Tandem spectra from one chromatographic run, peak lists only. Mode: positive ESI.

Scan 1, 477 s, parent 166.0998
ms2:
  - [166.096, 100]
  - [124.086, 34]
  - [84.045, 8]
  - [125.088, 6]
  - [123.089, 3]

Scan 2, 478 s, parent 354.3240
ms2:
  - [331.301, 100]
  - [354.320, 50]
  - [332.306, 21]
  - [313.298, 15]
  - [349.311, 11]
  - [99.063, 6]
  - [135.085, 4]
  - [350.323, 3]
  - [293.129, 3]
  - [296.290, 3]
  - [115.063, 3]
  - [333.301, 3]
  - [343.386, 2]
  - [131.084, 2]

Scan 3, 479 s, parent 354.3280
ms2:
  - [331.301, 100]
  - [332.308, 24]
  - [313.292, 15]
  - [314.289, 7]
  - [349.314, 6]
  - [125.134, 5]
  - [333.309, 5]
  - [350.320, 4]
  - [117.072, 4]
  - [295.134, 4]
  - [131.088, 3]
  - [75.026, 3]
  - [113.138, 3]
  - [101.039, 3]

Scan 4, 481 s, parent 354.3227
ms2:
  - [331.301, 100]
  - [354.319, 94]
  - [332.302, 27]
  - [313.293, 23]
  - [333.305, 11]
  - [349.325, 10]
  - [117.072, 7]
  - [101.044, 6]
  - [147.084, 6]
  - [121.070, 6]
  - [314.291, 6]
  - [97.036, 5]
  - [245.233, 5]
  - [107.051, 5]

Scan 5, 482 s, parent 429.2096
ms2:
  - [429.204, 100]
  - [317.086, 18]
  - [427.270, 6]
  - [115.077, 6]
  - [169.030, 6]
  - [427.395, 6]
  - [208.094, 5]
  - [357.188, 5]
  - [82.944, 5]
  - [184.887, 5]
  - [324.322, 5]
  - [306.132, 5]
  - [237.134, 4]
  - [389.282, 4]

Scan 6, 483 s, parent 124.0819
ms2:
  - [95.071, 100]

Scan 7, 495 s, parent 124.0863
ms2:
  - [124.087, 100]
  - [124.037, 11]
  - [123.090, 5]
  - [123.899, 1]

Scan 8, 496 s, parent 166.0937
ms2:
  - [166.097, 100]
  - [124.088, 15]
  - [126.066, 3]
  - [149.074, 2]
  - [164.036, 1]
  - [125.146, 1]

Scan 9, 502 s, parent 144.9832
ms2:
  - [121.964, 100]
  - [85.039, 55]
  - [131.961, 31]
  - [104.047, 22]
  - [86.037, 22]
  - [129.024, 22]
  - [102.069, 21]
  - [104.959, 16]
  - [122.998, 5]

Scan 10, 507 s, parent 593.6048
ms2:
  - [310.311, 100]
  - [593.601, 76]
  - [311.313, 21]
  - [327.336, 21]
  - [309.327, 18]
  - [328.337, 5]
  - [338.344, 4]
  - [87.043, 3]
  - [312.317, 3]
  - [282.297, 2]
  - [282.283, 2]
  - [373.232, 2]
  - [222.939, 2]
  - [215.161, 2]

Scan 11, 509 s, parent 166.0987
ms2:
  - [166.098, 100]
  - [124.089, 19]
  - [148.082, 4]
  - [125.088, 4]
  - [120.076, 2]
  - [149.070, 2]

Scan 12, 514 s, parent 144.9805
ms2:
  - [121.966, 100]
  - [144.983, 78]
  - [104.048, 42]
  - [85.039, 20]
  - [103.053, 16]
  - [103.946, 11]
  - [122.973, 10]
  - [131.962, 5]

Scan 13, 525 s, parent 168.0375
ms2:
  - [168.037, 100]
  - [152.008, 80]
  - [125.086, 33]
  - [126.063, 19]

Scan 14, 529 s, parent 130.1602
ms2:
  - [130.161, 100]
  - [86.096, 21]
  - [85.040, 16]
  - [102.092, 14]
  - [95.045, 12]
  - [75.027, 6]

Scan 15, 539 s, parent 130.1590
ms2:
  - [130.158, 100]
  - [85.041, 12]

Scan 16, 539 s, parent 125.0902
ms2:
  - [125.087, 100]
  - [108.998, 4]
  - [85.038, 3]

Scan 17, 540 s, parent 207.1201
ms2:
  - [207.124, 100]
  - [165.112, 29]
  - [150.069, 6]
  - [191.121, 6]
  - [167.105, 5]
  - [124.038, 5]
  - [148.083, 5]
  - [178.137, 4]
  - [165.073, 4]
  - [172.032, 3]

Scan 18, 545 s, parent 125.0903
ms2:
  - [84.044, 100]

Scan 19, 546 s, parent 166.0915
ms2:
  - [124.086, 100]
  - [80.948, 16]
  - [125.074, 14]
  - [150.066, 14]
  - [126.093, 12]
  - [148.073, 7]
  - [78.109, 6]

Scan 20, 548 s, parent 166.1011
ms2:
  - [166.097, 100]
  - [124.086, 30]
  - [96.043, 3]
  - [149.068, 2]

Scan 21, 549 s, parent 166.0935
ms2:
  - [124.088, 100]
  - [148.087, 38]
  - [84.041, 25]
  - [125.066, 14]

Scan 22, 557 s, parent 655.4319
ms2:
  - [655.436, 100]
  - [445.270, 32]
  - [460.298, 22]
  - [228.146, 9]
  - [282.213, 7]
  - [461.307, 7]
  - [281.134, 7]
  - [653.357, 6]
  - [123.041, 5]
  - [417.172, 5]
  - [401.260, 5]
  - [87.046, 5]
  - [339.226, 4]
  - [193.137, 4]

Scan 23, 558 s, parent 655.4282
ms2:
  - [655.434, 100]
  - [460.291, 32]
  - [445.270, 29]
  - [446.283, 5]
  - [577.862, 4]
  - [653.434, 4]
  - [288.807, 4]
  - [652.615, 4]
  - [417.234, 4]
  - [209.097, 4]
  - [291.219, 4]
  - [485.219, 4]
  - [124.088, 3]
  - [233.166, 3]

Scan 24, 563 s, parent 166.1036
ms2:
  - [124.087, 100]
  - [125.082, 18]
  - [148.087, 12]
  - [84.043, 11]

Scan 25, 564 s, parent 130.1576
ms2:
  - [130.158, 100]
  - [85.038, 13]

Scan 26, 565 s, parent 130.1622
ms2:
  - [130.158, 100]
  - [85.040, 7]

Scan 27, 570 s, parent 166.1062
ms2:
  - [124.086, 100]
  - [148.086, 28]
  - [82.025, 12]
  - [107.061, 11]
  - [138.077, 11]
  - [147.092, 10]
  - [107.016, 9]
  - [125.082, 8]
  - [148.192, 3]

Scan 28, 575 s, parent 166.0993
ms2:
  - [166.098, 100]
  - [124.087, 12]
  - [125.071, 4]
  - [80.949, 4]
  - [120.076, 2]
  - [121.079, 2]
  - [124.931, 1]

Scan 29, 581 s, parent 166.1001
ms2:
  - [166.098, 100]
  - [124.085, 26]
  - [97.076, 3]
  - [125.080, 3]
  - [123.077, 2]
  - [117.151, 1]

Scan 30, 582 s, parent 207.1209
ms2:
  - [207.125, 100]
  - [165.112, 72]
  - [166.099, 27]
  - [166.047, 13]
  - [148.084, 12]
  - [115.074, 7]
  - [191.086, 6]
  - [146.056, 6]

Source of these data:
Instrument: maXis
This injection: run type: blank
Study: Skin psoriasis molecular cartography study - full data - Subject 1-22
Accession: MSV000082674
